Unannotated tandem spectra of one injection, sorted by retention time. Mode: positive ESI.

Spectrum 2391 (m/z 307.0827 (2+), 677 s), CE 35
pk 130.1562 87
pk 242.5796 27
pk 269.6663 37
pk 275.6777 52
pk 298.6362 100
pk 355.0692 83
pk 356.1263 12
pk 409.1737 11
pk 484.1219 59
pk 538.0684 18

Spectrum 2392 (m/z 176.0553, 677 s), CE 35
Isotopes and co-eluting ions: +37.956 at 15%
pk 130.0471 18
pk 157.9843 100

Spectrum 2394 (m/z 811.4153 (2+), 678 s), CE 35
pk 666.1454 13
pk 680.2526 51
pk 680.9704 14
pk 722.8313 15
pk 736.7877 100
pk 737.4771 39
pk 788.3385 15
pk 789.0686 10
pk 793.6872 11
pk 1165.5181 18

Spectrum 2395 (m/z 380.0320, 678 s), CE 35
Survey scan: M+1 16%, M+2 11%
pk 311.9160 100

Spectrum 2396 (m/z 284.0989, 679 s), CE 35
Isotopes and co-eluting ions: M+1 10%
pk 152.0707 100

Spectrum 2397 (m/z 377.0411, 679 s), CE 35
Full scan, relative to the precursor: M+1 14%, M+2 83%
pk 308.1251 37
pk 309.0356 100

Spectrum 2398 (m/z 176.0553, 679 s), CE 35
pk 130.0485 20
pk 157.9994 100

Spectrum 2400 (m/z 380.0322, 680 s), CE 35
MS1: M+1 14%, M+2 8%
pk 311.9668 100

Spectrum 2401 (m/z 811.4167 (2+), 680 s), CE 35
pk 666.2932 16
pk 680.4335 58
pk 722.8402 15
pk 736.3470 17
pk 736.9831 100
pk 788.5021 21
pk 794.1445 8
pk 1164.4646 9
pk 1165.4949 18
pk 1222.6031 8

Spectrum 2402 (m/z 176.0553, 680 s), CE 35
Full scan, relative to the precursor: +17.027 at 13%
pk 130.1165 22
pk 158.0165 100

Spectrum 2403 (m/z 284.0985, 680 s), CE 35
pk 152.0309 100

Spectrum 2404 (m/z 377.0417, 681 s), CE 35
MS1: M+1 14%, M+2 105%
pk 307.9945 31
pk 309.0406 100

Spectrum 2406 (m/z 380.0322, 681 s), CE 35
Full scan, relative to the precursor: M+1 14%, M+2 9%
pk 311.9469 100

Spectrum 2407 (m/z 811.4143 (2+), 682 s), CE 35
pk 666.2609 15
pk 680.3028 59
pk 680.9684 11
pk 722.8575 16
pk 736.7634 100
pk 737.4770 38
pk 788.4904 28
pk 793.6429 16
pk 1164.6478 9
pk 1165.5780 20

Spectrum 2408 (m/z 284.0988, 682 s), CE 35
pk 152.0777 100
pk 266.1522 2

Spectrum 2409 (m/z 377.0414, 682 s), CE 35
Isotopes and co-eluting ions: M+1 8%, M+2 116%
pk 307.9967 29
pk 308.9700 100

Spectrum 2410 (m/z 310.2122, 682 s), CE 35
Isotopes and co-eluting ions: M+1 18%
pk 222.1343 23
pk 239.1722 45
pk 246.0766 2
pk 282.0633 4
pk 293.1707 100

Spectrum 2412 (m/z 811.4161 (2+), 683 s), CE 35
pk 666.1962 12
pk 679.7626 9
pk 680.4993 61
pk 722.9902 12
pk 736.3651 15
pk 737.1324 100
pk 788.4731 19
pk 1164.4287 8
pk 1165.5266 17
pk 1222.5603 7

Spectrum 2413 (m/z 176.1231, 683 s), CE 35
pk 130.0733 32
pk 157.9545 100

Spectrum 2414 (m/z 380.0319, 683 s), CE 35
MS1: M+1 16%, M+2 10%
pk 311.9644 100

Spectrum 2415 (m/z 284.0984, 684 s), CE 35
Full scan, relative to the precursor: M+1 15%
pk 152.0531 100

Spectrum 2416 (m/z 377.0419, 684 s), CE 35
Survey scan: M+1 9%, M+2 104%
pk 307.9745 31
pk 308.9571 100

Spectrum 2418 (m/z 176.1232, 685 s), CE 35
pk 130.1344 32
pk 157.9886 100

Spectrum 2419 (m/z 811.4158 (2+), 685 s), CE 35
pk 666.4396 15
pk 680.2083 50
pk 680.9848 17
pk 722.8300 13
pk 736.7576 100
pk 737.4642 33
pk 788.4277 23
pk 793.9471 9
pk 1164.5471 8
pk 1165.5558 19

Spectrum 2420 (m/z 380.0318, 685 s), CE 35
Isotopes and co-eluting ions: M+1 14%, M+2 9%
pk 311.9153 100

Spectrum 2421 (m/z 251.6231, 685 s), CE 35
pk 117.0212 3
pk 174.8719 5
pk 177.0471 3
pk 195.1014 4
pk 205.1555 5
pk 233.1391 8
pk 234.1919 48
pk 235.1930 10
pk 242.8683 100
pk 243.8152 4

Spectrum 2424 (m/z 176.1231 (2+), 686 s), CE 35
pk 130.1046 39
pk 158.0070 100

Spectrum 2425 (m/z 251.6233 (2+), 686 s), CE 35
pk 86.1191 8
pk 89.2197 8
pk 117.2370 9
pk 205.0803 12
pk 207.1905 14
pk 233.0507 9
pk 234.1599 50
pk 235.1447 34
pk 242.8747 100
pk 243.7319 16

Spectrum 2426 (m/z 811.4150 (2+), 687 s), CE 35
pk 666.5109 11
pk 680.2307 41
pk 681.0034 13
pk 722.7766 11
pk 736.9353 100
pk 788.5092 17
pk 793.9922 7
pk 1164.4448 8
pk 1165.4506 16
pk 1222.5604 8

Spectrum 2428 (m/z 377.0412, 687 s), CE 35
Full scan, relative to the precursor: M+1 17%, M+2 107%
pk 307.9662 29
pk 308.9969 100

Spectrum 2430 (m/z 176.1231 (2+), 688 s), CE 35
pk 130.0919 48
pk 158.0211 100

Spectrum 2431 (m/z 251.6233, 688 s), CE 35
pk 86.1055 4
pk 175.0464 7
pk 192.8234 11
pk 205.1284 5
pk 222.7581 4
pk 233.1142 9
pk 234.1355 35
pk 235.1384 7
pk 242.7952 100
pk 243.7670 6

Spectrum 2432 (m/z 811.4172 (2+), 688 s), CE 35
pk 666.2485 9
pk 679.8090 7
pk 680.4861 40
pk 723.1257 10
pk 736.9380 100
pk 788.5795 19
pk 793.9776 6
pk 1164.5115 6
pk 1165.5964 16
pk 1222.5723 5

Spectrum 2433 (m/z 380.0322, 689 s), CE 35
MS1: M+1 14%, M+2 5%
pk 311.9498 100

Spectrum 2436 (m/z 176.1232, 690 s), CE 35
pk 130.0433 72
pk 158.0002 100

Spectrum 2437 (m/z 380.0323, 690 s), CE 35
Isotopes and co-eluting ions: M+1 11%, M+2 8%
pk 311.9039 100

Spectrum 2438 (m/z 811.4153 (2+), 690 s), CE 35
pk 666.1929 12
pk 680.2668 38
pk 681.0526 13
pk 723.0109 9
pk 736.9417 100
pk 788.5151 18
pk 793.6859 8
pk 1164.6501 7
pk 1165.5614 15
pk 1222.5271 7

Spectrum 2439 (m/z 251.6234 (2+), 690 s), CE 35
pk 86.1923 4
pk 117.0976 5
pk 175.0781 6
pk 195.0699 5
pk 205.0379 9
pk 233.1029 8
pk 234.1907 34
pk 235.1429 6
pk 242.7832 100
pk 310.2829 11

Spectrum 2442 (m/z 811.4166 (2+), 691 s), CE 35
pk 666.3737 18
pk 680.2038 39
pk 680.9165 17
pk 722.9542 15
pk 736.9156 100
pk 788.2676 16
pk 788.9981 10
pk 793.6855 10
pk 1165.4790 17
pk 1222.5607 7

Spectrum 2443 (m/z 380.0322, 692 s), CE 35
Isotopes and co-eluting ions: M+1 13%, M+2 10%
pk 311.9284 100

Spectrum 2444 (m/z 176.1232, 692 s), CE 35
pk 158.0225 100

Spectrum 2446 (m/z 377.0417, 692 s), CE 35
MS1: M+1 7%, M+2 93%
pk 308.0182 32
pk 308.9887 100

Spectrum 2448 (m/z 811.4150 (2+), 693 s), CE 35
pk 666.1877 12
pk 680.2523 45
pk 680.9702 14
pk 722.9705 17
pk 736.7690 100
pk 737.4881 36
pk 788.4903 23
pk 793.5584 9
pk 1164.5433 10
pk 1165.5432 19

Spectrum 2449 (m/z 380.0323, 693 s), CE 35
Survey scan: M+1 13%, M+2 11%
pk 311.9598 100

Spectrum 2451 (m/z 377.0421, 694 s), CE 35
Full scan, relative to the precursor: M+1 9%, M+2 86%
pk 308.0067 30
pk 308.9797 100

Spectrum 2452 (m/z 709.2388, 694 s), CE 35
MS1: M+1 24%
pk 353.0904 8
pk 405.1187 96
pk 466.3382 13
pk 497.5079 27
pk 510.6516 17
pk 544.7758 22
pk 575.0080 20
pk 635.5034 46
pk 665.3073 20
pk 691.2560 100

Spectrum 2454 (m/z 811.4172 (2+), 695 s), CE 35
pk 666.1682 14
pk 679.8627 10
pk 680.4914 61
pk 722.9293 16
pk 736.7590 100
pk 737.4857 40
pk 788.5399 23
pk 793.7213 15
pk 1164.3982 9
pk 1165.4873 21

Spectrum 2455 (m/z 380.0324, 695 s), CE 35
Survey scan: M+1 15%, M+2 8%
pk 311.9623 100

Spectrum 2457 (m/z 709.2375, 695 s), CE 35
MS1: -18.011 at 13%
pk 295.7396 45
pk 391.1553 29
pk 405.0678 70
pk 407.3353 68
pk 491.5280 46
pk 577.2836 31
pk 580.3282 63
pk 593.4496 48
pk 663.4880 22
pk 691.0390 100

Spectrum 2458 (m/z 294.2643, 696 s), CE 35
pk 173.0009 2
pk 249.0689 100
pk 276.1069 5
pk 280.0977 2

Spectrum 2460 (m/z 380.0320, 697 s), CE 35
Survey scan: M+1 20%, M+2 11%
pk 311.9377 100

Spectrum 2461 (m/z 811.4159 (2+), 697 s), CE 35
pk 666.1874 14
pk 679.8288 11
pk 680.4977 64
pk 723.0267 15
pk 736.8041 100
pk 737.4794 37
pk 788.2806 16
pk 793.7313 12
pk 1066.5323 10
pk 1165.5200 22

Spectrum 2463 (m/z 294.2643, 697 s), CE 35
pk 249.0675 100
pk 276.1481 8
pk 280.1502 11
pk 280.7554 4
pk 285.2629 4

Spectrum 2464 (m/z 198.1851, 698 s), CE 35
pk 79.0375 27
pk 81.1041 44
pk 83.0537 92
pk 95.0853 50
pk 97.0277 100
pk 107.1440 51
pk 111.1093 48
pk 121.1287 51
pk 152.1007 35
pk 180.1311 39

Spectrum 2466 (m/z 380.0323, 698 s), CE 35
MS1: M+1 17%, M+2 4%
pk 312.0027 100

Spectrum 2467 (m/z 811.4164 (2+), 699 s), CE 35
pk 666.1163 10
pk 680.3604 53
pk 722.8772 10
pk 736.9084 100
pk 788.3192 16
pk 788.9942 7
pk 793.9916 8
pk 1066.4755 8
pk 1164.6472 7
pk 1165.6169 15

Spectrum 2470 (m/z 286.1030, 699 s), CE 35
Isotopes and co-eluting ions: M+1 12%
pk 124.0894 100
pk 152.1639 9
pk 153.1802 3
pk 154.1040 3
pk 225.0535 2
pk 240.0626 3
pk 242.0890 4
pk 250.2083 7
pk 268.1747 7
pk 277.2391 2

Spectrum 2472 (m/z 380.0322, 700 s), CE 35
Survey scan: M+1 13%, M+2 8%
pk 311.9352 100

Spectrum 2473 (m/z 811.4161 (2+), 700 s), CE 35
pk 666.5191 13
pk 680.4109 76
pk 723.0292 19
pk 736.8027 100
pk 737.4918 40
pk 788.4745 20
pk 793.6811 13
pk 1066.5350 6
pk 1164.5846 9
pk 1165.5271 21

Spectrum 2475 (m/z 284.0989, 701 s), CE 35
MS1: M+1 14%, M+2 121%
pk 152.0210 100

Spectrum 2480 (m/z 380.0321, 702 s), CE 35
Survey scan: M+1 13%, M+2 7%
pk 311.9691 100

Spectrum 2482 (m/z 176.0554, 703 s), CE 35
pk 130.1459 61
pk 157.9853 100

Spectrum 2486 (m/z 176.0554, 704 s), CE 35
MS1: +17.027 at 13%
pk 130.1608 48
pk 158.0076 100

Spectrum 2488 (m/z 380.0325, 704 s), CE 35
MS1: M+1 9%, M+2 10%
pk 311.9472 100

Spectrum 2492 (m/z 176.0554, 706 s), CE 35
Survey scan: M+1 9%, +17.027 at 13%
pk 130.0894 43
pk 158.0003 100

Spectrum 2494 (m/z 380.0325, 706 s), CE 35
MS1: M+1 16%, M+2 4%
pk 311.9640 100

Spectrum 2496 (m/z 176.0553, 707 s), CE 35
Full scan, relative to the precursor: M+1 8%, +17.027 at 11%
pk 130.0835 44
pk 157.9739 100

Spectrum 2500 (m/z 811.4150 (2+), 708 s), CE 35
pk 666.1526 10
pk 680.2352 53
pk 680.9881 20
pk 722.8182 15
pk 736.7879 100
pk 737.4739 36
pk 788.4697 24
pk 794.0821 8
pk 1164.4641 8
pk 1165.4763 19

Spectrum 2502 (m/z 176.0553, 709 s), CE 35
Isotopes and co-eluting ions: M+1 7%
pk 130.1644 41
pk 158.0107 100

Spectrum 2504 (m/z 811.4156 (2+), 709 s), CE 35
pk 666.2988 17
pk 680.2667 52
pk 681.0176 18
pk 722.8672 18
pk 736.7846 100
pk 737.5759 42
pk 788.4659 26
pk 793.6462 14
pk 1165.4911 18
pk 1222.5068 10

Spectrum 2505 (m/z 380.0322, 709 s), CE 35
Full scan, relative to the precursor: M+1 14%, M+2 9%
pk 311.9266 100

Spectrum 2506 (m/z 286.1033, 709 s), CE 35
pk 123.9822 100
pk 152.0404 48
pk 153.1234 20
pk 154.0888 27
pk 239.8055 12
pk 241.9918 12
pk 243.2333 12
pk 249.9676 25
pk 267.9882 21
pk 276.9474 7

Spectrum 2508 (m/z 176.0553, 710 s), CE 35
pk 130.0580 43
pk 157.9891 100

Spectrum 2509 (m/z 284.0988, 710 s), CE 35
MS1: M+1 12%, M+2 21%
pk 152.0607 100

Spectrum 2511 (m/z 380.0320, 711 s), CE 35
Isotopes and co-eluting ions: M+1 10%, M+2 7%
pk 311.9341 100

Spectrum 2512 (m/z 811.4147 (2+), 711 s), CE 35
pk 666.2003 14
pk 680.2298 58
pk 680.9803 18
pk 722.8037 11
pk 736.7471 100
pk 737.4819 37
pk 788.5023 23
pk 1164.6255 10
pk 1165.6038 20
pk 1222.5740 9

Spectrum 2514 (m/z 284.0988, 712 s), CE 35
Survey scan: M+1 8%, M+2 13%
pk 152.0667 100

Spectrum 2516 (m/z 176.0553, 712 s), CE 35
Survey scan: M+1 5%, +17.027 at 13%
pk 130.1179 65
pk 158.0999 100

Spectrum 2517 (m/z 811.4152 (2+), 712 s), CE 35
pk 666.4365 17
pk 680.2152 49
pk 681.0320 14
pk 722.7316 10
pk 736.7920 100
pk 737.5399 33
pk 788.5367 23
pk 793.6569 13
pk 1165.5007 16
pk 1222.4441 9

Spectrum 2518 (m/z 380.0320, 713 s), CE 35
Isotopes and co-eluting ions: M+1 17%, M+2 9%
pk 311.9166 100

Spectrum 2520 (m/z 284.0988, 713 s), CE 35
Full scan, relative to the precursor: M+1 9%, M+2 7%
pk 152.0414 100

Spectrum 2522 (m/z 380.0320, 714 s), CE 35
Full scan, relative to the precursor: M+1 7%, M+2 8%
pk 311.9448 100

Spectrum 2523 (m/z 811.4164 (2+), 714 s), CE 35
pk 666.1634 11
pk 680.2800 44
pk 681.0917 10
pk 722.7849 10
pk 736.8972 100
pk 737.9639 5
pk 788.5294 20
pk 1164.5970 6
pk 1165.5358 14
pk 1222.5052 8

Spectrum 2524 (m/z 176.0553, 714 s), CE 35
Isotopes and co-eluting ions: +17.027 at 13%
pk 130.0814 100
pk 157.9935 93

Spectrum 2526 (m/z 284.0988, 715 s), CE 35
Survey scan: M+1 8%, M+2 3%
pk 152.0383 100

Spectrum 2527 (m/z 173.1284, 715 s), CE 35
pk 111.0751 14
pk 127.0915 28
pk 129.1305 11
pk 130.1199 17
pk 132.1477 57
pk 143.1090 18
pk 145.1572 33
pk 155.0547 100
pk 156.1449 17
pk 163.9407 19

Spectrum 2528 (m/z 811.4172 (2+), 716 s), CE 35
pk 666.2276 13
pk 680.4055 50
pk 722.8353 10
pk 736.9052 100
pk 788.2911 13
pk 788.9955 7
pk 793.6770 9
pk 1164.5833 7
pk 1165.5879 15
pk 1222.5679 7

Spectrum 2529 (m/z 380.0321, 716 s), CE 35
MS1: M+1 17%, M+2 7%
pk 311.9917 100

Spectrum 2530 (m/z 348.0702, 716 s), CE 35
pk 119.0486 6
pk 136.0647 100
pk 268.1418 2
pk 329.9779 14

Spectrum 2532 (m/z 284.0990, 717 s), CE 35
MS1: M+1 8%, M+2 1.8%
pk 152.0658 100

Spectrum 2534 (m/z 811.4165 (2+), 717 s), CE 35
pk 666.1547 12
pk 680.2286 52
pk 680.9746 14
pk 723.0287 17
pk 736.3315 15
pk 737.0159 100
pk 788.4754 20
pk 793.9434 8
pk 1165.5406 20
pk 1222.4958 8

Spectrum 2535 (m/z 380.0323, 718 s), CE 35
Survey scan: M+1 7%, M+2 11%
pk 311.9661 100

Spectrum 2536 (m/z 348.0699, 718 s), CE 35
pk 119.1271 5
pk 136.0488 100
pk 268.1422 3
pk 330.0481 22

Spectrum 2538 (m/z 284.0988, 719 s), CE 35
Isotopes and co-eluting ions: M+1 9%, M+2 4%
pk 152.0503 100

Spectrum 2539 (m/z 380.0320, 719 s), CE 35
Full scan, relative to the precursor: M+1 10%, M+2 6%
pk 311.9403 100

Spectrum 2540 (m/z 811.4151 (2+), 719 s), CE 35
pk 666.5939 12
pk 680.2354 49
pk 680.9905 15
pk 723.0074 10
pk 736.3550 13
pk 737.0095 100
pk 788.6302 20
pk 793.5406 9
pk 1164.5199 7
pk 1165.5168 17

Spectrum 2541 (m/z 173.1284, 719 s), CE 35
pk 111.0975 12
pk 127.1146 32
pk 129.1026 12
pk 132.0666 89
pk 145.1659 38
pk 149.9469 29
pk 152.1685 13
pk 155.0998 100
pk 156.1741 15
pk 163.8547 23

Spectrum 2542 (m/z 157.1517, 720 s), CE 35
pk 69.0394 3
pk 96.9757 5
pk 109.1472 2
pk 113.0743 4
pk 139.0918 43
pk 146.1422 100
pk 146.9306 3
pk 150.8173 3

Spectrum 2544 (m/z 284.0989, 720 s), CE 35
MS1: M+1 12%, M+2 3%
pk 152.0519 100

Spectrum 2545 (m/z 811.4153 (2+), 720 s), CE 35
pk 666.3766 16
pk 679.8925 15
pk 680.4957 50
pk 722.9883 15
pk 736.7825 100
pk 737.4745 31
pk 788.5161 24
pk 793.6119 10
pk 1164.4812 9
pk 1165.5474 18

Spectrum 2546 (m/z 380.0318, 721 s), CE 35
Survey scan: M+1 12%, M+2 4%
pk 311.9712 100

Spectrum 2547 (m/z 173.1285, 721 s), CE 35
pk 111.1111 14
pk 127.0807 19
pk 128.9468 9
pk 130.0679 9
pk 131.1617 19
pk 132.0367 66
pk 145.1801 27
pk 155.0662 100
pk 156.1712 11
pk 164.0461 33

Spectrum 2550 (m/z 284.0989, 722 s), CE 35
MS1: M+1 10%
pk 152.0809 100

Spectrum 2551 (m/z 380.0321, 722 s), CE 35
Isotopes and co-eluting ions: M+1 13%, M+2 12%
pk 311.9272 100

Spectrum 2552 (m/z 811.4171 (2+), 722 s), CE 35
pk 666.2575 12
pk 680.2505 36
pk 680.9523 14
pk 722.8096 8
pk 728.0452 7
pk 736.8378 100
pk 737.5207 22
pk 788.5395 18
pk 1165.5115 14
pk 1222.6580 8

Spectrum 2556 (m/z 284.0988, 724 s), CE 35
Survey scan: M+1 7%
pk 152.0623 100

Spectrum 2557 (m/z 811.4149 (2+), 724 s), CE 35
pk 666.1898 11
pk 680.2219 47
pk 680.9124 11
pk 722.9628 15
pk 736.8357 100
pk 737.5276 24
pk 788.3221 16
pk 1164.5266 8
pk 1165.5145 16
pk 1222.4974 7

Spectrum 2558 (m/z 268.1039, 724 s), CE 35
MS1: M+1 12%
pk 136.0866 100

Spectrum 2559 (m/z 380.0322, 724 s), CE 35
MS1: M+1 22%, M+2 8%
pk 311.9661 100

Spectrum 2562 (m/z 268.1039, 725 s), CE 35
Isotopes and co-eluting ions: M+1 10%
pk 136.0658 100

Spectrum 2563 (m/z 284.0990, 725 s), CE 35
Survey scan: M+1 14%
pk 152.0748 100

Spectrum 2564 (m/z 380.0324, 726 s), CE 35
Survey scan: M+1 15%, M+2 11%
pk 311.9691 100

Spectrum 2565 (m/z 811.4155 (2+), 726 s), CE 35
pk 666.2860 12
pk 680.4217 44
pk 722.7741 10
pk 736.9127 100
pk 788.5246 18
pk 793.6378 8
pk 1164.5007 9
pk 1165.5398 14
pk 1166.5980 7
pk 1222.5674 8

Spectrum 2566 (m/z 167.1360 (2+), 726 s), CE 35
pk 131.0221 13
pk 158.6846 100
pk 203.3132 15

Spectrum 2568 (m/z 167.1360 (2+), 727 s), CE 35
pk 131.0989 15
pk 158.6617 100
pk 203.2626 15

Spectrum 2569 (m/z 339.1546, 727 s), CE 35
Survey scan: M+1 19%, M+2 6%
pk 160.1204 100
pk 177.1582 66
pk 202.2197 3
pk 292.2345 2
pk 321.1600 3
pk 322.1434 52

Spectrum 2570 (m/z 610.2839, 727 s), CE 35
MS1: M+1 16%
pk 195.1186 13
pk 366.2401 13
pk 369.2485 10
pk 397.2184 45
pk 398.2550 92
pk 437.2170 12
pk 448.1898 46
pk 449.2439 100
pk 577.8296 11
pk 578.4363 27

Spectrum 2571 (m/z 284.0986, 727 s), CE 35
pk 152.0432 100

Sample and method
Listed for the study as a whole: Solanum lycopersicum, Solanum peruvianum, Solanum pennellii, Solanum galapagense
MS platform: LTQ-FT (Thermo Fisher Scientific)
Run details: organism: Solanum pennellii; cultivar: LA0716; tissue: fruit
Title: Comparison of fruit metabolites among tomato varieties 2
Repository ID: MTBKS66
